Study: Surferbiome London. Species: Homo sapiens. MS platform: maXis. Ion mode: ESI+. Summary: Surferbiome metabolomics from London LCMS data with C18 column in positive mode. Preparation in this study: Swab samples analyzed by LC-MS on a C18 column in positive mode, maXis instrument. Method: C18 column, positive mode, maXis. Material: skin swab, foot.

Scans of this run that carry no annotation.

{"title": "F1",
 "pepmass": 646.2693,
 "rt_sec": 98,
 "mz": [451.0492,419.0700,404.0046,365.2266,365.1301,337.1053,333.1574,332.1528,317.2048,317.1258,316.1236,315.1529,315.1233,279.0434,261.0273,257.1461,150.0656,149.0616],
 "intensity": [11,10,9,14,10,16,13,28,13,13,23,9,51,11,13,10,30,100]}

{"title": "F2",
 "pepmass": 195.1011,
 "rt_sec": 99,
 "mz": [195.1027,191.8117,190.0044,179.1142,177.1245,151.0766,148.1104,141.9653,136.0779,135.0110,109.0687,107.0930,107.0704],
 "intensity": [100,16,27,28,26,28,27,25,19,25,29,17,33]}

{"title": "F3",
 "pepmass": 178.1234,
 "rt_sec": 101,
 "mz": [178.1257,160.9902,160.1187,159.0464,155.9778,154.9665,150.0130,147.0428,145.0322,143.1019,136.0750,121.1005,119.0572,116.0036,109.0291],
 "intensity": [100,19,27,33,36,37,25,26,42,31,34,36,37,23,26]}

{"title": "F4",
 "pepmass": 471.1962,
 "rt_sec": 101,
 "mz": [434.9824,428.9257,427.1038,426.2826,394.0215,383.1360,337.0934,304.0111,269.1504,263.7220,262.1425,262.1140,261.1104,233.0800,217.0647,130.1563,129.1107,101.0724],
 "intensity": [16,13,15,15,16,18,32,13,15,20,13,13,100,44,12,16,25,16]}

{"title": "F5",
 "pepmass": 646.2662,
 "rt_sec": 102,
 "mz": [518.8690,474.0521,400.9969,380.0760,371.0961,350.0505,337.1039,333.1446,332.1525,316.1291,316.0794,315.1233,315.0236,205.0179,150.0653,149.0597,126.9604,87.8927],
 "intensity": [11,10,9,10,10,12,22,9,19,9,9,54,10,10,12,100,11,14]}

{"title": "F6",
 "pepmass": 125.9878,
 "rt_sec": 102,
 "mz": [115.0785,102.9698,99.0778,89.9396,84.9607,81.0705,81.0089],
 "intensity": [34,33,31,30,100,43,46]}

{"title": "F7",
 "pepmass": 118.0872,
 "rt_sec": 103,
 "mz": [118.0878,100.0737,99.0462,96.0288],
 "intensity": [100,14,17,19]}

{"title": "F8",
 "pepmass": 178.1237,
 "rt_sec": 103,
 "mz": [178.1243,171.0269,160.9855,158.0030,155.0262,150.0376,149.0312,148.9827,143.1046,141.1234,136.0733,119.0523,111.0520,88.9714],
 "intensity": [100,44,30,33,28,63,6,37,34,6,7,49,35,56]}

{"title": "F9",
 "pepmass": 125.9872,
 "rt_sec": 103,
 "mz": [109.0999,108.0436,84.9586,80.9947],
 "intensity": [84,82,73,100]}

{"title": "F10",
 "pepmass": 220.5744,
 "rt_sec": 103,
 "mz": [219.0522,215.0371,209.0625,208.9562,206.0754,203.1778,198.0536,195.0410,179.0079,178.1260,176.9130,175.0816,155.1029,146.0973,137.1002,109.0999,105.0346,103.9829],
 "intensity": [28,34,33,5,45,56,46,42,37,32,5,51,15,45,32,26,100,26]}

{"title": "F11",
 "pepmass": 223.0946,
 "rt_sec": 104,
 "mz": [223.0958,205.1233,205.0464,204.0769,183.0518,179.0610,177.9774,167.1059,165.0538,163.0399,159.9756,149.0967,141.0974,137.0606,134.0956,125.1059,121.0678,105.0335],
 "intensity": [82,61,75,70,25,49,56,32,61,70,85,62,56,61,100,92,86,76]}

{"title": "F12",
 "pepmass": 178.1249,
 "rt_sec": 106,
 "mz": [178.1218,163.8429,161.0610,145.0131,135.9503,135.0294,119.0493,93.0081,91.0558],
 "intensity": [100,2,15,19,15,15,45,25,23]}

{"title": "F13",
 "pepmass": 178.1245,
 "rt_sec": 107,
 "mz": [178.1272,161.1139,160.9625,160.0358,159.1067,158.9669,157.0497,144.0476,139.9685,136.0778,128.9525,124.9924,119.0488,115.0102,105.0314,95.0868],
 "intensity": [100,19,23,27,26,32,27,19,33,20,7,21,33,29,21,38]}

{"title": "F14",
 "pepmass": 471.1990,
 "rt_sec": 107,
 "mz": [469.1994,427.9584,388.1638,370.1199,365.0358,337.1394,313.1069,305.0759,279.0660,267.2457,263.1539,262.1100,261.1142,245.0847,233.0816,165.0741,132.0979,131.1151],
 "intensity": [12,16,13,20,13,19,18,18,17,15,14,15,100,17,32,17,13,14]}

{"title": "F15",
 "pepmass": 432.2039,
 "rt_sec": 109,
 "mz": [395.2297,357.1052,311.1894,302.9893,271.0305,267.0508,239.9644,234.0835,233.0818,225.1111,215.0217,197.0140,180.0038,149.0613,123.0156,118.0887,106.0402,105.0355],
 "intensity": [30,37,31,23,22,22,32,39,100,36,27,33,22,27,23,56,31,21]}

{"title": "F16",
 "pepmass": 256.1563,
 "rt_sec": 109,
 "mz": [252.0863,239.1245,219.2196,211.2120,195.1295,195.1018,178.9625,167.1417,163.0776,160.9903,160.8138,149.0578,121.0984,117.0938,114.0529,107.0827,105.0355,82.8894],
 "intensity": [43,48,43,38,44,43,46,40,97,43,40,45,38,40,40,48,100,40]}

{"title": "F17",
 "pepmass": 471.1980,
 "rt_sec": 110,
 "mz": [423.1079,349.1104,337.1007,330.0419,314.1071,281.0858,268.0949,261.1106,242.9982,233.0832,215.0604,197.0533,179.0079,135.1173,132.1073,130.1564,128.0727,86.1128],
 "intensity": [23,28,61,21,23,21,31,100,30,60,25,22,25,21,29,23,27,33]}

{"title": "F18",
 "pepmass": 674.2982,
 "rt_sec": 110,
 "mz": [474.0653,453.1367,428.9218,396.9867,380.9022,365.8419,365.1385,345.0404,343.1558,337.1046,335.0771,333.0389,315.1281,261.1170,233.0793,229.0823,163.0748,105.0336],
 "intensity": [43,39,38,42,45,41,37,53,94,46,48,41,100,53,38,40,74,37]}

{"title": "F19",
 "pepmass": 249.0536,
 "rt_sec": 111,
 "mz": [231.2083,213.1058,212.9056,195.1048,175.1354,171.1075,145.0875,133.0549,117.0897,117.0553,105.0702,98.9592],
 "intensity": [78,48,8,63,99,18,100,99,66,93,59,71]}

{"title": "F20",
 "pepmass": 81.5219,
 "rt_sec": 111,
 "mz": [79.0196],
 "intensity": [100]}

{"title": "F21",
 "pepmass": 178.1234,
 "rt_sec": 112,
 "mz": [178.1242,175.0301,161.0636,158.9664,150.0229,147.0455,141.0927,132.1643,131.0856,128.9504,119.0466,107.9547,105.0682,99.0482,97.9906,97.8981],
 "intensity": [100,29,16,32,28,20,33,21,21,20,28,31,22,35,18,19]}

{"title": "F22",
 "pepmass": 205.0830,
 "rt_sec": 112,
 "mz": [195.0499,194.9853,193.0803,189.1122,187.1410,179.0095,174.0531,163.9448,163.0247,160.9879,158.1204,151.8228,146.8623,141.0950,141.0006,124.0741,117.9322,105.0335],
 "intensity": [35,28,30,34,21,35,30,34,25,22,28,38,36,30,25,30,27,100]}

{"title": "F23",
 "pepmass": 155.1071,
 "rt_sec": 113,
 "mz": [155.1104,152.0257,137.1021,137.0742,137.0579,132.9765,131.9721,129.0855,111.0810,109.0415,105.0345,95.0872,95.0531,93.0674,85.0294,83.0504],
 "intensity": [100,63,64,68,24,20,67,33,32,65,98,93,46,65,27,59]}

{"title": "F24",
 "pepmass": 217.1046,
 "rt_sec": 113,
 "mz": [217.1042,215.0317,201.1056,199.0670,197.0164,195.0517,187.0535,183.9966,183.1024,180.0542,178.9976,167.1054,161.9980,160.9986,127.0721,106.0377,105.0370,99.0479],
 "intensity": [55,59,54,51,49,93,57,44,41,42,53,34,41,100,53,51,57,53]}

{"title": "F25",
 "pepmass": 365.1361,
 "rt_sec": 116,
 "mz": [365.1382,363.2986,362.1818,349.2439,337.1999,327.0798,305.1490,287.0323,280.0966,251.0869,243.1189,234.0764,233.0739,229.0821,217.1496,193.1161,163.1110,126.9178],
 "intensity": [100,6,3,3,5,5,4,7,4,4,6,5,8,5,10,6,9,7]}

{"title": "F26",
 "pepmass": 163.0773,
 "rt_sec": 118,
 "mz": [163.0759,127.0723,123.0488,122.0102,105.0344,82.0194,80.9445],
 "intensity": [100,26,24,29,92,32,30]}

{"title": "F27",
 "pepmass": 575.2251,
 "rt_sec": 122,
 "mz": [513.1609,465.0963,421.1592,417.1302,407.0781,395.0123,366.1370,365.1854,365.1369,339.1630,338.1138,337.1060,265.1506,262.1149,261.1118,234.0778,233.0766,227.1629],
 "intensity": [7,8,12,8,8,8,21,13,100,8,18,85,12,14,69,8,10,8]}

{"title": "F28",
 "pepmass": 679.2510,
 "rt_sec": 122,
 "mz": [662.1797,567.9717,515.1713,512.0537,498.0887,432.8951,432.0063,371.0767,367.1425,366.1417,365.1820,365.1368,343.1410,339.1133,338.1086,337.1031,333.7354,325.1949],
 "intensity": [4,4,5,4,6,5,4,4,7,21,6,100,7,6,27,53,4,4]}

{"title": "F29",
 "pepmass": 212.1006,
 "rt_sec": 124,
 "mz": [199.9969,193.1189,185.0637,185.0285,183.1944,169.1240,155.1053,153.0893,151.0675,150.0630,149.1331,149.0616,148.8807,141.0431,123.0422,106.0381,105.0342,90.0943],
 "intensity": [2,2,3,2,3,2,2,2,7,13,2,100,2,3,4,14,30,3]}

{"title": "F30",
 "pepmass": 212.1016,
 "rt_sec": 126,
 "mz": [212.1011,195.9967,195.1186,193.1279,191.0606,171.1042,166.1280,164.1177,153.0911,150.0637,149.0614,129.0541,106.0402,105.0602,105.0353,104.9926,95.0513,79.9087],
 "intensity": [5,3,3,4,3,6,3,3,3,14,100,3,10,3,29,3,4,3]}

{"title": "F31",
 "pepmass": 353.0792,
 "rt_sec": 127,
 "mz": [353.0742,351.2155,351.1743,351.1147,350.9210,324.0272,301.7759,296.0468,291.1560,285.0701,283.0952,265.0825,215.0163,183.1081,173.0996,160.9852,150.0666,147.0838],
 "intensity": [100,45,49,36,34,38,36,38,34,41,44,40,40,34,40,47,33,39]}

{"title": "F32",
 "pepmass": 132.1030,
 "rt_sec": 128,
 "mz": [132.1032,125.9611,122.0344,121.0285,115.0785,113.9647,100.0180,87.1062,86.0975],
 "intensity": [100,8,4,8,8,16,9,5,27]}

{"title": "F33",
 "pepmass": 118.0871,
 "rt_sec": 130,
 "mz": [118.0891,115.5287,103.1412,101.4363,78.8125],
 "intensity": [100,9,9,17,2]}

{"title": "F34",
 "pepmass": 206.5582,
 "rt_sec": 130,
 "mz": [204.0482,196.1721,195.0434,190.1467,180.0037,176.0728,173.1336,171.1124,160.9926,149.1013,111.0791,106.0381,105.0680,105.0336,84.9581],
 "intensity": [43,5,27,23,47,49,33,49,41,30,47,49,43,100,25]}

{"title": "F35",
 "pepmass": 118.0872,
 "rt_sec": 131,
 "mz": [118.0884,108.9629],
 "intensity": [100,22]}

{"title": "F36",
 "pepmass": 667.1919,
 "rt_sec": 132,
 "mz": [615.0580,525.1733,483.1195,461.1142,459.9880,381.1001,371.0236,355.0945,354.1838,353.0807,352.8980,352.8159,351.2084,351.1190,338.1060,337.0998,251.0840,82.0266],
 "intensity": [15,13,14,13,15,13,15,24,14,100,13,16,14,14,14,14,14,13]}

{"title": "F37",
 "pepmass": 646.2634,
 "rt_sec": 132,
 "mz": [607.9058,434.0741,422.8954,421.1546,386.1617,337.1051,333.2022,333.1461,332.1503,317.9236,316.1291,315.1967,315.1261,249.1568,233.0801,150.0636,149.0609,105.0377],
 "intensity": [8,10,10,8,9,40,11,8,8,8,24,9,41,9,12,8,100,8]}

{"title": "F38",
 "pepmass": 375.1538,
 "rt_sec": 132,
 "mz": [373.2093,357.3108,339.1724,337.1071,285.0758,283.1559,264.0225,245.0819,239.0849,233.0697,223.1638,183.1084,157.0798,150.0655,149.0822,149.0585,137.1351,105.0415],
 "intensity": [47,22,24,20,30,21,29,23,17,40,20,21,25,34,27,100,31,33]}

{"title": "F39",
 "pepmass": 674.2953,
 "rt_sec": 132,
 "mz": [640.1460,626.2701,575.2202,541.1647,439.0927,410.9059,378.0096,365.1413,344.1622,343.1546,337.1253,337.0961,229.9979,197.0170,163.0750,160.9897,149.0622,105.0315],
 "intensity": [15,18,15,18,15,17,20,36,18,21,20,18,16,17,100,18,26,17]}

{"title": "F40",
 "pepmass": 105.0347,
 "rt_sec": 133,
 "mz": [105.0349,99.5295,94.7049,92.2200,90.3436,90.0189],
 "intensity": [100,8,5,8,12,12]}

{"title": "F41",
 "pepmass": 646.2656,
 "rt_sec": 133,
 "mz": [503.1420,501.2532,461.1655,405.0878,399.1841,367.0178,363.0186,338.1137,337.1618,337.1070,332.1486,316.1222,315.1214,267.0122,213.0478,150.0644,149.0611,99.9087],
 "intensity": [11,10,11,9,10,10,12,12,12,56,23,14,45,12,13,42,100,9]}

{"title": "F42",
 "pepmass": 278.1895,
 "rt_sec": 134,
 "mz": [278.1915,261.1133,247.1053,243.1496,233.1376,218.1083,215.1387,205.1088,203.0953,191.0821,190.1165,179.0860,178.0783,155.0828,153.0226,105.0741,105.0328,91.0553],
 "intensity": [100,40,25,29,31,24,23,28,30,57,24,60,25,26,27,35,25,32]}

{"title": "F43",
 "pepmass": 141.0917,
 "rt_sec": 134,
 "mz": [141.0939,138.0489,134.9738,129.0315,125.0943,123.0773,117.0357,116.9647,113.0964,98.9551,97.9550,97.0641,95.0858],
 "intensity": [100,64,25,58,60,54,37,34,52,44,54,51,52]}

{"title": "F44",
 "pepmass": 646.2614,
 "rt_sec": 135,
 "mz": [619.1308,508.0981,434.0703,422.1591,392.0191,338.0987,337.1038,332.1483,331.1582,316.1313,315.1259,299.3324,261.1133,261.0105,162.0007,150.0628,149.0609,85.0460],
 "intensity": [8,7,15,8,7,8,45,23,8,14,49,7,8,9,7,15,100,8]}

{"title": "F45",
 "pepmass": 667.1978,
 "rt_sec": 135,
 "mz": [552.1415,541.2100,509.9837,501.0742,459.0624,454.1859,437.0906,421.2447,355.0750,353.0780,351.1146,333.1617,331.0497,321.1174,290.0542,276.9016,237.0539,209.0535],
 "intensity": [28,28,50,33,27,29,28,31,39,100,26,27,31,29,28,36,28,29]}

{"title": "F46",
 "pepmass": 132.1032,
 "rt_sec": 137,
 "mz": [132.1033,117.0164,112.9749,95.0940,88.9151,88.1034,87.0999,86.0973],
 "intensity": [50,13,12,4,7,9,17,100]}

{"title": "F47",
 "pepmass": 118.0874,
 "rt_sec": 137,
 "mz": [118.0854,113.1144,100.0378,91.0553],
 "intensity": [100,21,19,22]}

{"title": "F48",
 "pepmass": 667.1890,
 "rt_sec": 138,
 "mz": [647.2921,493.1324,430.0420,405.0234,371.0653,368.9699,355.2954,355.0738,354.0825,353.0792,351.2129,351.1768,351.1399,351.1150,314.7942,307.0583,267.1581,163.0703],
 "intensity": [16,18,18,17,18,19,35,24,17,100,30,18,22,19,18,19,19,17]}

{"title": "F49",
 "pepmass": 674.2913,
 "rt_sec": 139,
 "mz": [500.6037,418.2603,365.1332,343.1517,337.1093,319.1832,317.1266,316.1288,315.1285,303.9629,299.0923,297.2045,277.0908,262.0623,167.0417,164.0809,163.0787,149.0614],
 "intensity": [12,10,10,21,14,10,12,11,11,13,14,10,11,10,14,11,100,18]}

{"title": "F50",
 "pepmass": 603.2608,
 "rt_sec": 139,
 "mz": [536.0807,502.1171,428.1566,417.0943,409.1067,409.0636,408.0529,407.0507,366.1425,365.1884,365.1344,337.1150,336.1807,308.0836,267.0556,251.1943,245.0135,243.1532],
 "intensity": [23,22,22,23,22,51,35,29,23,32,100,30,22,35,35,28,28,24]}

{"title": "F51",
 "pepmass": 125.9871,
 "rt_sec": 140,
 "mz": [107.0911,84.9608],
 "intensity": [37,100]}

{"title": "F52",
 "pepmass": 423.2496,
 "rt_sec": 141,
 "mz": [365.1366,348.1975,337.1064,327.2924,308.9916,291.0300,283.0423,265.0896,251.1282,237.0576,229.0764,205.1207,199.0032,195.1299,195.0299,180.9962,150.0620,134.9834],
 "intensity": [52,73,56,45,49,46,43,60,54,54,100,46,57,42,43,54,55,48]}

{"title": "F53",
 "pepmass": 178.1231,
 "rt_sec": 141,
 "mz": [178.1229,147.0434,145.9414,143.1096,119.0534,117.9368,115.0053,106.0385,103.0770,97.9711,88.9453,81.9494],
 "intensity": [100,16,15,17,11,14,17,3,17,5,14,14]}

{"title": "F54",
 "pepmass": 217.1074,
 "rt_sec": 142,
 "mz": [217.1059,215.0215,205.0156,204.0547,199.0993,198.1127,197.0172,195.0507,183.1078,180.0070,160.9975,160.0916,157.0179,135.0760,125.0973,125.0617,106.0365,105.0368],
 "intensity": [52,70,25,36,35,37,25,87,24,66,59,44,44,33,40,25,67,100]}

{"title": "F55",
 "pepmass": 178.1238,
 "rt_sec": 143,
 "mz": [178.1248,153.9513,147.0459,135.0849,133.0433,125.1014,112.9939,109.9632,104.1228,91.0534,84.0882],
 "intensity": [100,36,36,38,52,38,48,55,45,33,50]}

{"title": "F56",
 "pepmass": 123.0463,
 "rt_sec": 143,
 "mz": [111.0352,110.0341,105.0695,104.0122,102.0379,100.0298,95.0843,91.0250,88.0259,82.0212,79.0563,79.0192],
 "intensity": [81,70,54,71,61,85,66,54,100,70,82,85]}

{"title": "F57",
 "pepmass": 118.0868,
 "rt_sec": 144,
 "mz": [118.0865,75.0536],
 "intensity": [100,2]}

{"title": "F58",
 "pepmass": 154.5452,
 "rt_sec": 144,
 "mz": [153.0423,145.0141,138.0255,137.0964,134.0217,114.0613,109.1039,97.0658,95.0857,93.9517,93.0713,85.0277],
 "intensity": [100,90,62,43,72,67,58,38,74,69,48,95]}

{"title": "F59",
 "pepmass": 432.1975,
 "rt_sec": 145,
 "mz": [371.0688,360.0546,315.1255,261.1133,247.0709,237.1488,233.0789,225.1126,223.0891,181.0560,163.0905,163.0701,160.9978,120.0593,119.0941,118.0853,115.0911,75.0363],
 "intensity": [32,23,37,29,39,41,100,30,28,24,35,32,27,41,32,56,28,29]}

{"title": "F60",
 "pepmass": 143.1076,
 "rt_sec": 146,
 "mz": [143.1080,141.0524,126.0569,125.9889,125.0986,116.0871,115.1210,112.9748,102.0098,100.9424,100.0397,97.9885,97.1006,83.0904,82.9817,81.9329],
 "intensity": [100,31,29,24,37,22,19,28,16,26,20,30,56,24,37,30]}

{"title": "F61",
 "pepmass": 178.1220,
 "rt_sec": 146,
 "mz": [178.1250,175.0299,160.1037,151.0960,150.0162,149.0237,148.0425,145.0394,143.1138,137.0604,136.0917,133.0111,130.0927,128.9548,98.0554],
 "intensity": [100,27,12,28,37,23,28,28,22,31,6,29,18,26,3]}

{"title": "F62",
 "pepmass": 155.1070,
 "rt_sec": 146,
 "mz": [155.1094,145.0250,139.1161,124.9990,123.0421,109.0997,109.0665,105.0314,100.9984,95.0859],
 "intensity": [100,60,59,64,59,52,80,54,68,57]}

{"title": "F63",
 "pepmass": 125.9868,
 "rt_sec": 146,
 "mz": [107.0826,102.9677,84.9623],
 "intensity": [21,19,100]}

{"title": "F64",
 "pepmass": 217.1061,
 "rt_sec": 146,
 "mz": [217.1047,207.0614,198.0281,197.0207,196.0469,195.0511,194.0813,186.0410,181.1203,179.0011,174.9563,166.9849,153.1039,140.0767,123.0840,121.0612,113.0551,105.0337],
 "intensity": [100,66,64,61,69,67,73,50,66,59,52,50,54,52,53,56,60,52]}

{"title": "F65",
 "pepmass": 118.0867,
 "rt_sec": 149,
 "mz": [118.0869,91.0591],
 "intensity": [100,26]}

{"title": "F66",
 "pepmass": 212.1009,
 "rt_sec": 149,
 "mz": [193.1243,181.0428,160.9878,157.1519,154.9419,152.0848,150.0634,149.0607,136.1543,134.8816,134.0425,125.9901,125.0587,106.0393,105.0354,96.0443,95.9878,93.9152],
 "intensity": [6,4,4,4,4,5,34,100,5,4,4,4,5,6,30,4,4,4]}

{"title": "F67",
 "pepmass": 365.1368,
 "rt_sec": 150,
 "mz": [365.1372,363.1890,360.2552,324.1566,312.0389,279.0332,267.1551,267.0804,243.0942,234.0583,233.0771,227.0229,223.1281,216.8950,193.0030,183.1191,135.0734,117.0940],
 "intensity": [100,7,7,7,8,10,7,7,8,6,6,6,7,9,8,7,8,10]}

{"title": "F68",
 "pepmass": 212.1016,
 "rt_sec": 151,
 "mz": [212.1017,195.1436,195.0937,193.1687,193.1245,179.0026,177.1325,163.0273,150.0640,149.0607,136.9536,127.9299,125.0592,123.0444,106.0359,105.0352,83.0869,80.0937],
 "intensity": [5,5,4,3,5,4,5,4,9,100,4,3,4,4,8,34,4,4]}

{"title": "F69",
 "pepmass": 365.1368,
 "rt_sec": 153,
 "mz": [365.1374,359.0180,341.0633,321.2456,321.0782,310.9121,282.0792,279.0658,247.7400,244.1052,243.1061,233.0796,223.0979,183.0623,179.1858,165.0842,157.0845,149.0576],
 "intensity": [100,7,9,7,7,8,9,7,8,7,8,9,11,8,5,7,10,9]}

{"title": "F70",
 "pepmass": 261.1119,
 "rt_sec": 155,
 "mz": [261.1111,252.8254,240.8367,232.0521,227.1515,225.1486,221.1221,217.1143,209.1226,199.1318,187.1489,186.9967,184.0293,165.1278,163.1185,123.0840,111.0770,109.0666],
 "intensity": [100,9,11,9,7,6,8,9,7,6,6,6,10,9,11,5,7,8]}

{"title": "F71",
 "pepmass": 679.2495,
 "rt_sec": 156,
 "mz": [561.5560,546.4947,495.3062,487.5635,486.1687,443.2420,386.0515,385.1654,380.0484,367.1479,366.1407,365.1355,338.1061,337.1045,243.1006,236.1794,233.0744,163.0789],
 "intensity": [5,4,4,5,3,5,3,4,4,7,26,100,17,47,4,3,7,7]}

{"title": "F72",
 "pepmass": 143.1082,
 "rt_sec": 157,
 "mz": [143.1078,125.9863,125.1004,125.0279,119.0421,101.9535,98.0987,97.0991,84.9617,83.0487,77.0384],
 "intensity": [100,37,22,24,34,21,22,22,35,25,26]}

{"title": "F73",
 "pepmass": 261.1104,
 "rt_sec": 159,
 "mz": [261.1127,243.2272,228.1802,227.1695,225.1992,215.7807,212.1432,210.1559,209.1283,203.1010,199.0869,198.0085,196.9721,191.8804,189.1230,160.9953,105.0762,97.1031],
 "intensity": [100,10,8,32,7,13,8,7,14,10,6,10,8,13,13,15,15,16]}

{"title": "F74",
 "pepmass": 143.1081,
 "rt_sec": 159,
 "mz": [143.1110,131.9769,126.0659,125.9868,125.0996,125.0643,115.0464,107.0885,97.1050,97.0678,84.9636],
 "intensity": [100,52,64,91,63,61,55,68,70,59,57]}
